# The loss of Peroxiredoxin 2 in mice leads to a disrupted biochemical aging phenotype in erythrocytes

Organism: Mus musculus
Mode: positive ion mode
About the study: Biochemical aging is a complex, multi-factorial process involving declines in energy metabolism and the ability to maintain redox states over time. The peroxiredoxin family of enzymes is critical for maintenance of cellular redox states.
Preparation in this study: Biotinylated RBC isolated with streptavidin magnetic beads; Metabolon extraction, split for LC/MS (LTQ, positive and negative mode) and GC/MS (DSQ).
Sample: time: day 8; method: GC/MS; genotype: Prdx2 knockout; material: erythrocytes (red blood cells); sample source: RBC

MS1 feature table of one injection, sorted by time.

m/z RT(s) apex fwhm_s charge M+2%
415.2 983 1.3e5 2 - -
94.8 983 6.8e4 3 - -
117.1 983 6.3e4 3 - -
95.3 983 6.6e4 2 - -
103.0 983 6.3e4 2 - -
204.1 983 6.1e4 4 - -
280.2 983 1.5e5 1 - -
146.6 983 1.3e5 1 - -
128.6 983 1.2e5 1 - -
309.4 983 8.8e4 2 - -
69.1 983 6.9e4 1 - -
354.4 983 6.3e4 1 - -
129.2 983 2.0e5 1 - -
220.7 983 1.1e5 2 - -
279.3 983 9.0e4 1 - -
71.0 983 6.4e4 4 - -
81.1 983 6.4e4 3 - -
78.0 983 5.9e4 1 - -
210.2 983 5.8e4 2 - -
97.0 984 1.2e5 1 - -
55.1 984 9.6e4 2 - -
340.2 984 1.0e5 4 - -
135.1 984 9.1e4 2 - -
265.4 984 7.9e4 2 - -
253.1 984 6.2e4 2 - -
189.6 984 6.0e4 3 - -
192.0 984 1.3e5 3 - -
284.3 984 7.4e4 1 - -
102.6 984 6.9e4 1 - -
327.1 985 1.9e5 8 - -
163.0 985 7.3e4 3 - -
204.3 985 1.0e5 4 - -
194.2 985 7.9e4 2 - -
416.3 985 5.9e4 2 - -
203.3 985 6.2e4 3 - -
266.3 986 8.5e4 1 - -
268.1 986 7.8e4 3 - -
219.1 986 7.1e4 3 - -
210.2 986 7.0e4 1 - -
280.2 987 1.1e5 6 - -
295.2 987 1.0e5 1 - -
77.0 987 8.2e4 8 - -
205.8 987 2.1e5 6 - -
311.2 987 6.1e4 3 - -
97.2 988 6.7e4 1 - -
328.0 988 6.4e4 1 - -
357.1 988 6.2e4 2 - -
269.1 988 6.9e4 2 - -
87.2 988 6.9e4 1 - -
190.4 988 1.0e5 1 - -
145.9 988 9.4e4 1 - -
176.6 988 8.3e4 2 - -
251.0 989 7.2e4 2 - -
89.2 989 6.7e4 1 - -
222.2 989 7.0e4 4 - -
163.0 989 6.8e4 4 - -
203.8 990 8.6e4 2 - -
189.0 990 5.7e4 1 - -
71.3 990 7.8e4 2 - -
132.6 990 1.6e5 2 - -
145.4 990 6.1e4 2 - -
355.2 991 1.5e5 3 - -
219.2 991 1.0e5 1 - -
77.4 991 5.7e4 4 - -
279.3 991 7.8e4 2 - -
280.2 991 1.5e5 1 - -
401.2 991 6.0e4 2 - -
204.4 992 7.3e4 2 - -
95.0 992 7.0e4 3 - -
76.9 992 6.6e4 7 - -
78.0 992 7.0e4 2 - -
190.1 992 7.8e4 1 - -
115.1 992 7.2e4 1 - -
266.1 992 6.9e4 6 - -
354.7 993 7.4e4 3 - -
416.3 993 6.0e4 1 - -
205.4 993 1.7e5 2 - -
57.2 993 7.6e4 1 - -
431.1 993 6.8e4 1 - -
96.1 993 2.4e5 19 - -
119.0 993 1.0e5 3 - -
117.0 993 6.3e4 3 - -
134.1 994 8.2e4 2 - -
204.8 994 1.5e5 3 - -
210.2 994 6.8e4 4 - -
315.1 994 6.0e4 2 - -
197.2 994 6.0e4 2 - -
162.6 994 6.2e4 2 - -
202.8 995 6.1e4 2 - -
190.5 995 1.5e5 1 - -
72.3 996 2.4e5 4 - -
78.1 996 7.8e4 2 - -
66.8 996 6.4e4 1 - -
280.6 996 1.9e5 1 - -
401.0 997 8.5e4 2 - -
131.1 997 8.1e4 1 - -
197.2 997 5.8e4 1 - -
324.7 997 8.8e4 2 - -
414.6 997 5.9e4 3 - -
134.9 997 6.7e4 2 - -
179.1 997 5.8e4 2 - -
326.4 998 1.1e5 2 - -
429.2 998 1.7e5 3 - -
265.1 998 1.3e5 2 - -
220.0 998 6.5e4 2 - -
71.8 999 7.9e4 5 - -
280.4 999 1.4e5 2 - -
248.9 999 1.2e5 2 - -
59.1 999 1.0e5 3 - -
328.1 999 7.1e4 1 - -
205.0 999 1.3e5 4 - -
204.2 999 7.9e4 2 - -
194.0 999 6.1e4 2 - -
131.2 999 6.1e4 1 - -
95.6 999 1.0e5 2 - -
253.1 999 7.6e4 3 - -
503.3 999 6.7e4 1 1 -
134.1 1000 9.5e4 1 - -
280.0 1000 9.4e4 6 - -
145.9 1000 8.9e4 4 - -
119.0 1000 8.2e4 4 - -
132.7 1000 1.8e5 2 - -
356.2 1000 7.7e4 5 - -
324.2 1000 8.6e4 1 - -
401.2 1000 7.7e4 3 - -
284.1 1000 6.2e4 3 - -
415.1 1001 1.1e5 2 - -
115.0 1001 6.4e4 2 - -
323.4 1001 5.8e4 2 - -
221.0 1002 1.4e5 4 - -
96.7 1002 9.2e4 2 - -
204.4 1002 7.3e4 3 - -
295.1 1002 6.4e4 1 - -
195.1 1002 6.0e4 1 - -
77.1 1002 7.7e4 4 - -
329.0 1002 6.6e4 1 1 -
344.9 1002 5.8e4 1 - -
131.1 1002 8.8e4 2 - -
163.1 1002 6.8e4 1 - -
146.5 1002 1.8e5 1 - -
71.9 1002 1.1e5 1 - -
132.3 1002 1.1e5 2 - -
97.0 1003 5.8e4 3 - -
135.2 1003 9.1e4 3 - -
340.2 1003 1.2e5 2 - -
192.6 1003 9.7e4 2 - -
145.2 1003 6.0e4 5 - -
210.1 1004 9.1e4 1 - -
339.0 1004 6.5e4 3 - -
264.8 1004 9.8e4 2 - -
204.8 1004 1.0e5 2 - -
119.1 1004 8.5e4 2 - -
131.8 1004 6.6e4 2 - -
194.2 1004 6.1e4 3 - -
177.0 1005 9.6e4 2 - -
249.1 1005 8.3e4 1 - -
203.5 1005 6.1e4 3 - -
280.7 1005 2.6e5 2 - -
134.8 1005 7.6e4 2 - -
97.0 1005 6.1e4 2 - -
265.8 1005 6.1e4 1 - -
117.2 1006 7.4e4 1 - -
328.3 1006 7.0e4 3 - -
340.5 1006 1.6e5 1 - -
204.3 1006 8.1e4 5 - -
268.1 1006 7.5e4 3 - -
197.1 1006 5.9e4 2 - -
146.4 1007 1.3e5 3 - -
248.6 1007 6.0e4 3 - -
249.1 1007 1.3e5 2 - -
279.8 1007 5.8e4 4 - -
135.1 1008 9.3e4 3 - -
265.1 1008 1.3e5 4 - -
326.1 1008 1.0e5 6 - -
269.2 1008 6.2e4 2 - -
329.1 1008 6.0e4 3 1 -
149.0 1009 7.8e4 4 - -
134.1 1009 7.2e4 4 - -
280.5 1009 2.5e5 1 - -
205.2 1009 1.6e5 6 - -
268.0 1009 5.9e4 2 - -
148.4 1009 9.3e4 3 - -
114.9 1009 6.7e4 1 - -
119.2 1009 7.4e4 3 - -
327.0 1010 1.7e5 9 - -
72.0 1010 1.0e5 3 - -
328.2 1010 7.8e4 1 - -
145.9 1010 1.1e5 1 - -
429.1 1010 1.7e5 12 - -
279.9 1010 6.9e4 1 - -
96.6 1010 1.5e5 1 - -
326.8 1011 7.8e4 2 - -
55.1 1011 7.3e4 2 - -
431.2 1011 6.7e4 2 - -
189.5 1011 5.8e4 4 - -
210.1 1011 8.0e4 2 - -
146.3 1011 1.4e5 1 - -
59.1 1011 7.9e4 4 - -
428.7 1011 7.6e4 3 - -
131.1 1011 7.0e4 8 - -
134.3 1012 6.7e4 2 - -
415.1 1012 8.3e4 3 - -
162.1 1012 6.1e4 3 - -
192.8 1013 1.1e5 2 - -
401.1 1013 7.0e4 3 - -
430.9 1013 6.2e4 3 - -
354.8 1013 9.9e4 2 - -
340.0 1013 7.3e4 1 - -
176.1 1013 6.6e4 1 - -
145.5 1013 6.1e4 2 - -
204.2 1014 7.5e4 5 - -
149.1 1014 9.4e4 3 - -
132.7 1014 1.2e5 3 - -
96.8 1014 8.6e4 2 - -
115.1 1014 6.7e4 5 - -
279.7 1014 7.3e4 2 - -
133.3 1015 1.8e5 2 - -
119.1 1015 8.5e4 3 - -
268.2 1015 8.1e4 2 - -
220.3 1015 7.6e4 2 - -
399.1 1015 6.8e4 3 - -
69.1 1015 5.9e4 1 - -
210.1 1015 1.1e5 3 - -
265.9 1015 6.7e4 1 - -
78.1 1015 6.6e4 3 - -
205.5 1015 1.4e5 1 - -
134.9 1015 8.1e4 2 - -
96.5 1016 1.5e5 1 - -
430.1 1016 9.6e4 1 - -
356.2 1016 6.4e4 2 - -
251.1 1016 7.9e4 2 - -
89.1 1016 7.2e4 1 - -
248.9 1016 8.8e4 1 - -
253.1 1016 6.5e4 5 - -
339.3 1016 6.5e4 2 - -
205.0 1017 1.3e5 6 - -
131.1 1017 6.1e4 7 - -
206.0 1017 2.4e5 1 - -
280.4 1017 1.6e5 1 - -
66.1 1017 6.2e4 3 - -
148.1 1017 1.1e5 8 - -
210.2 1018 7.5e4 2 - -
325.0 1018 2.2e5 11 - -
249.1 1018 1.0e5 3 - -
119.0 1018 9.9e4 3 - -
72.4 1018 2.4e5 1 - -
340.2 1018 6.2e4 1 - -
326.0 1018 9.9e4 2 - -
71.4 1018 6.3e4 3 - -
311.1 1018 5.9e4 4 - -
328.0 1018 5.9e4 4 - -
165.0 1019 6.1e4 2 - -
205.2 1019 1.3e5 1 - -
204.0 1019 6.5e4 2 - -
355.1 1020 1.9e5 3 - -
145.1 1020 7.4e4 3 - -
134.1 1020 7.1e4 3 - -
204.3 1020 8.1e4 2 - -
416.1 1020 5.9e4 2 - -
284.2 1020 5.8e4 2 - -
279.2 1020 6.5e4 3 - -
328.2 1020 6.4e4 3 - -
324.4 1020 6.0e4 3 - -
190.6 1020 1.3e5 2 - -
96.8 1020 7.1e4 2 - -
222.2 1020 6.1e4 1 - -
415.2 1021 9.3e4 2 - -
149.1 1021 8.2e4 3 - -
210.1 1021 9.3e4 2 - -
97.0 1021 8.4e4 2 - -
205.2 1022 1.3e5 2 - -
428.9 1022 8.2e4 3 - -
220.6 1022 8.1e4 3 - -
326.4 1023 1.1e5 3 - -
103.0 1023 7.2e4 5 - -
189.5 1023 6.5e4 2 - -
327.9 1023 7.3e4 1 - -
323.5 1023 6.7e4 2 - -
324.7 1023 9.9e4 1 - -
59.2 1024 8.0e4 3 - -
144.9 1024 5.9e4 2 - -
266.1 1024 5.8e4 6 - -
135.0 1024 9.0e4 5 - -
356.0 1024 6.8e4 4 - -
401.0 1024 6.7e4 2 - -
251.1 1025 7.3e4 3 - -
204.3 1025 7.0e4 2 - -
192.1 1025 1.4e5 7 - -
430.1 1026 8.6e4 2 - -
131.2 1026 8.3e4 2 - -
194.1 1026 6.8e4 3 - -
146.4 1026 1.5e5 1 - -
284.2 1026 6.9e4 1 - -
268.1 1026 6.5e4 2 - -
311.1 1026 6.0e4 5 - -
119.0 1026 9.7e4 4 - -
338.9 1026 7.4e4 2 - -
220.1 1026 6.4e4 3 - -
311.5 1026 6.7e4 2 - -
401.0 1027 8.4e4 1 - -
204.8 1027 1.1e5 2 - -
78.0 1027 7.9e4 2 - -
95.4 1027 8.3e4 3 - -
279.5 1027 6.4e4 3 - -
220.5 1027 9.0e4 2 - -
264.5 1027 7.8e4 1 - -
428.8 1027 7.0e4 2 - -
103.0 1027 6.6e4 2 - -
295.1 1027 6.3e4 4 - -
489.2 1027 6.2e4 2 - -
280.1 1028 1.1e5 3 - -
162.9 1028 8.7e4 1 - -
250.8 1028 6.7e4 2 - -
222.2 1028 6.1e4 5 - -
202.7 1028 6.3e4 1 - -
189.1 1028 5.8e4 1 - -
149.2 1028 1.2e5 3 - -
326.0 1028 1.1e5 1 - -
55.1 1029 7.9e4 1 - -
180.2 1029 6.3e4 2 - -
96.7 1029 7.8e4 2 - -
253.1 1029 6.4e4 2 - -
204.2 1029 6.1e4 3 - -
176.3 1030 7.2e4 2 - -
295.1 1030 6.7e4 1 - -
119.1 1030 1.1e5 3 - -
430.2 1030 1.0e5 1 - -
429.2 1030 1.4e5 7 - -
146.0 1030 8.1e4 1 - -
134.9 1030 6.6e4 2 - -
210.1 1031 7.1e4 3 - -
72.3 1031 1.7e5 3 - -
415.7 1031 6.4e4 2 - -
146.6 1031 2.0e5 2 - -
177.1 1031 1.2e5 2 - -
280.4 1031 1.1e5 3 - -
356.1 1031 8.2e4 5 - -
117.2 1032 6.6e4 1 - -
97.1 1032 6.5e4 2 - -
265.4 1032 6.5e4 1 - -
415.0 1032 8.8e4 3 - -
328.0 1032 7.9e4 3 - -
190.3 1032 6.4e4 3 - -
77.1 1033 7.1e4 3 - -
428.3 1033 7.0e4 2 - -
220.6 1033 8.7e4 4 - -
278.0 1033 5.8e4 2 - -
357.1 1033 6.3e4 1 - -
133.4 1034 1.4e5 2 - -
148.1 1034 1.3e5 2 - -
135.3 1034 6.1e4 2 - -
355.2 1034 1.2e5 8 - -
192.3 1034 1.5e5 5 - -
205.2 1034 1.5e5 8 - -
279.4 1034 9.6e4 1 - -
340.4 1034 9.4e4 2 - -
134.6 1034 7.4e4 3 - -
219.2 1034 7.1e4 1 - -
203.2 1035 6.2e4 2 - -
279.8 1035 5.8e4 6 - -
429.3 1035 1.2e5 2 - -
313.2 1035 6.4e4 2 1 -
197.2 1035 5.9e4 1 - -
105.1 1035 6.0e4 1 - -
313.4 1035 5.9e4 2 - -
146.5 1035 8.6e4 3 - -
97.2 1035 5.8e4 1 - -
265.1 1036 1.4e5 2 - -
355.0 1036 1.5e5 3 - -
190.3 1036 8.2e4 1 - -
356.1 1036 7.4e4 1 - -
128.9 1036 5.9e4 2 - -
430.1 1036 9.3e4 3 - -
326.0 1036 8.1e4 2 - -
133.5 1036 7.3e4 1 - -
132.1 1036 6.6e4 2 - -
206.0 1037 2.1e5 4 - -
280.2 1037 7.7e4 2 - -
223.2 1037 5.9e4 2 - -
249.1 1037 1.2e5 3 - -
179.1 1037 7.2e4 5 - -
59.1 1037 9.4e4 4 - -
146.0 1038 1.1e5 2 - -
80.9 1038 7.4e4 2 - -
96.7 1038 1.1e5 2 - -
279.0 1038 8.1e4 3 - -
326.3 1038 7.9e4 3 - -
163.0 1038 6.8e4 7 - -
220.2 1038 6.1e4 4 - -
429.2 1038 1.6e5 14 - -
205.5 1038 1.6e5 3 - -
78.1 1038 9.0e4 2 - -
269.1 1038 7.0e4 3 - -
284.2 1038 6.0e4 2 - -
95.1 1038 5.8e4 1 - -
401.4 1038 5.8e4 2 - -
102.9 1039 6.9e4 3 - -
324.3 1039 7.6e4 2 - -
194.0 1039 7.2e4 2 - -
250.2 1039 6.7e4 2 - -
